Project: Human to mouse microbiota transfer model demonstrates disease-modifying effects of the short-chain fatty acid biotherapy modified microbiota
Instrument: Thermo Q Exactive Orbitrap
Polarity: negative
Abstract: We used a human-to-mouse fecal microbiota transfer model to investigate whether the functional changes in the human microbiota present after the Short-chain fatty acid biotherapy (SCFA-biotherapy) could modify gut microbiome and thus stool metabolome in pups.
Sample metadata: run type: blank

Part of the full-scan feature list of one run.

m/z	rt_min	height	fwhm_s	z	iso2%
422.834	20.18	4.5e4	101	-	-
676.705	20.18	3.4e4	11	-	-
476.786	20.21	3.3e4	45	-	-
451.812	20.23	5.0e4	47	-	-
421.834	20.23	3.9e4	86	-	-
456.833	20.24	4.3e4	10	-	-
516.790	20.24	3.9e4	32	-	-
590.737	20.24	3.6e4	11	-	-
265.896	20.26	6.8e4	138	-	-
554.769	20.26	4.5e4	23	-	-
540.763	20.26	3.9e4	51	-	-
551.759	20.28	4.3e4	37	-	-
420.821	20.28	3.6e4	37	-	-
432.829	20.28	3.4e4	15	-	-
576.761	20.28	3.3e4	10	-	-
487.781	20.29	3.8e4	25	-	-
634.727	20.29	3.3e4	9	-	-
260.875	20.29	3.3e4	7	-	-
678.715	20.29	3.2e4	12	-	-
246.930	20.31	1.3e5	325	-	-
312.901	20.31	5.9e4	110	-	-
382.816	20.31	4.0e4	57	-	-
596.750	20.31	3.8e4	10	-	-
477.784	20.32	3.2e4	35	-	-
311.891	20.34	4.4e4	100	-	-
372.858	20.34	3.3e4	33	-	-
284.897	20.37	3.6e4	33	-	-
308.883	20.39	1.3e5	147	-	-
96.985	20.40	3.5e4	69	-	-
366.842	20.42	7.4e4	81	-	-
401.838	20.42	5.0e4	83	-	-
508.774	20.42	3.9e4	52	-	-
206.938	20.42	3.7e4	162	-	-
488.780	20.42	3.6e4	28	-	-
512.782	20.44	4.5e4	13	-	-
519.771	20.44	4.2e4	16	-	-
316.869	20.45	6.7e4	154	-	-
614.738	20.45	4.8e4	20	-	-
339.871	20.47	3.4e4	11	-	-
350.869	20.48	1.1e5	163	-	-
